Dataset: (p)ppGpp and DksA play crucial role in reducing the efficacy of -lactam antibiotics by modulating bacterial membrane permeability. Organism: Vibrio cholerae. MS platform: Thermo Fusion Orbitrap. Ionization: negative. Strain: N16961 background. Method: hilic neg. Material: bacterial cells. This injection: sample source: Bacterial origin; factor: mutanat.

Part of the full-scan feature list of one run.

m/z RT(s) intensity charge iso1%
133.014 515 5.7e4 1 6
108.902 515 4.0e4 - -
131.082 515 2.5e4 - -
115.003 515 1.0e4 - -
339.200 515 8.0e3 - -
215.033 515 5.7e3 - -
194.906 515 5.3e3 - -
135.031 515 4.8e3 - -
173.082 515 4.5e3 - -
178.843 517 1.5e4 - -
271.082 517 1.4e4 - -
247.037 517 9.8e3 - -
180.840 517 9.7e3 - -
166.051 517 8.0e3 - -
241.181 517 5.7e3 - -
134.944 517 5.2e3 - -
231.063 517 4.8e3 - -
255.108 519 1.2e4 - -
241.217 519 1.1e4 - -
320.804 519 5.3e3 - -
230.840 520 1.1e4 - -
312.172 520 7.9e3 - -
490.774 522 5.4e3 - -
486.816 522 4.8e3 - -
87.045 524 7.3e3 - -
153.030 524 5.5e3 - -
354.859 526 1.4e4 - -
550.814 526 8.7e3 - -
312.849 526 6.3e3 - -
306.835 526 5.3e3 - -
326.188 526 5.1e3 - -
144.066 527 4.6e3 - -
89.024 531 5.7e4 - -
334.896 531 1.7e4 - -
670.838 531 5.0e3 - -
134.036 533 4.9e3 - -
135.031 535 5.0e3 - -
606.777 535 4.7e3 - -
362.820 535 4.6e3 - -
201.026 536 3.5e4 - -
420.251 536 9.3e3 - -
352.997 536 4.8e3 - -
178.840 538 1.1e4 - -
180.840 538 9.0e3 - -
151.051 538 4.7e3 - -
336.894 538 4.6e3 - -
108.021 542 5.6e3 - -
124.051 543 5.1e3 - -
584.793 543 4.6e3 - -
133.014 547 4.3e4 - -
264.914 547 5.8e3 - -
136.923 547 5.3e3 - -
426.794 549 9.9e3 - -
170.902 551 1.1e4 - -
270.216 551 5.0e3 - -
510.795 551 5.0e3 - -
530.850 552 6.4e3 - -
310.851 554 1.5e4 - -
127.076 554 5.5e3 - -
624.746 556 6.1e3 - -
161.945 556 5.7e3 - -
135.031 556 5.1e3 - -
417.322 558 1.1e4 - -
452.836 558 8.9e3 - -
378.886 558 8.0e3 - -
140.035 558 5.1e3 - -
574.840 558 4.8e3 - -
125.900 559 4.5e3 - -
535.085 561 5.6e3 - -
604.783 561 5.5e3 - -
588.809 561 5.4e3 - -
404.812 561 5.0e3 - -
404.747 561 4.9e3 - -
322.744 563 4.8e3 - -
163.040 565 6.3e3 - -
352.213 565 4.8e3 - -
328.817 566 1.4e4 - -
143.071 568 3.3e4 - -
149.061 568 1.5e4 - -
125.899 568 5.5e3 - -
232.837 572 7.6e3 - -
87.020 572 5.3e3 - -
286.807 572 4.6e3 - -
526.769 574 8.0e3 - -
510.860 574 5.6e3 - -
101.024 577 4.5e4 - -
173.082 577 4.6e3 - -
129.056 579 3.7e4 - -
410.827 579 5.9e3 - -
132.057 581 4.7e3 - -
376.906 582 2.3e4 - -
442.826 582 7.7e3 - -
125.900 582 5.5e3 - -
588.809 582 4.7e3 - -
89.024 584 5.8e4 1 4
474.883 584 1.2e4 - -
225.186 584 6.9e3 - -
535.085 584 4.6e3 - -
183.103 586 5.2e3 - -
612.796 586 4.7e3 - -
272.913 588 6.2e3 - -
368.893 589 1.6e4 - -
161.045 589 1.1e4 - -
330.880 589 8.0e3 - -
272.838 589 6.6e3 - -
85.029 589 5.3e3 - -
311.169 591 3.2e4 - -
297.153 591 1.5e4 - -
588.751 591 7.3e3 - -
492.856 591 5.1e3 - -
240.798 593 5.4e3 - -
127.076 593 5.2e3 - -
98.967 595 5.6e4 - -
136.941 595 6.2e3 - -
265.148 595 6.1e3 - -
344.849 597 9.6e3 - -
236.971 597 4.9e3 - -
306.853 597 4.6e3 - -
112.023 598 5.9e3 - -
572.861 600 9.6e3 - -
514.819 600 7.1e3 - -
476.863 600 4.6e3 - -
588.835 602 7.3e3 - -
134.944 602 6.3e3 - -
490.832 602 5.3e3 - -
304.856 602 4.7e3 - -
213.186 602 4.5e3 - -
490.915 604 8.0e3 - -
162.940 604 5.6e3 - -
484.842 604 5.1e3 - -
392.938 605 1.3e4 - -
136.991 605 4.8e3 - -
646.793 607 6.7e3 - -
155.071 609 6.3e3 - -
141.092 609 5.8e3 - -
157.051 609 4.8e3 - -
148.051 609 4.5e3 - -
662.767 614 4.8e3 - -
98.967 616 5.0e4 - -
468.868 616 6.5e3 - -
416.841 616 6.2e3 - -
476.863 616 5.5e3 - -
325.184 618 2.3e4 - -
236.861 618 9.6e3 - -
326.111 618 5.7e3 - -
163.076 618 4.8e3 - -
106.041 620 1.8e4 - -
384.784 620 5.8e3 - -
154.947 620 4.7e3 - -
432.873 621 8.8e3 - -
135.031 621 6.5e3 - -
163.040 621 6.1e3 - -
396.858 621 5.3e3 - -
132.020 621 4.8e3 - -
101.024 623 4.6e4 - -
157.087 623 3.3e4 - -
400.758 623 5.1e3 - -
526.834 623 4.5e3 - -
428.857 625 6.5e3 - -
118.952 625 6.2e3 - -
412.883 625 4.9e3 - -
524.772 627 6.9e3 - -
490.774 627 5.5e3 - -
254.891 628 7.2e3 - -
279.233 628 6.1e3 - -
460.797 632 6.3e3 - -
172.106 634 4.9e3 - -
254.942 634 4.8e3 - -
157.087 636 3.3e4 1 12
143.071 636 3.2e4 - -
122.036 636 6.7e3 - -
205.160 636 6.3e3 - -
410.826 636 5.6e3 - -
157.052 636 5.0e3 - -
604.783 636 4.5e3 - -
320.804 636 4.5e3 - -
158.970 637 3.5e4 - -
354.841 637 4.7e3 - -
98.967 639 5.2e4 - -
213.186 639 5.8e3 - -
125.900 639 5.2e3 - -
82.030 639 4.7e3 - -
134.047 641 4.1e4 - -
450.839 641 1.3e4 - -
180.840 641 8.5e3 - -
248.869 643 5.1e3 - -
370.891 644 8.0e3 - -
114.056 646 6.3e3 - -
548.816 648 1.1e4 - -
466.870 648 1.0e4 - -
314.906 648 5.4e3 - -
606.778 648 4.6e3 - -
151.040 650 6.4e3 - -
158.082 650 5.8e3 - -
98.967 651 4.8e4 - -
123.902 651 1.2e4 - -
492.855 651 5.7e3 - -
87.020 651 4.7e3 - -
88.040 653 1.5e4 - -
143.978 653 5.3e3 - -
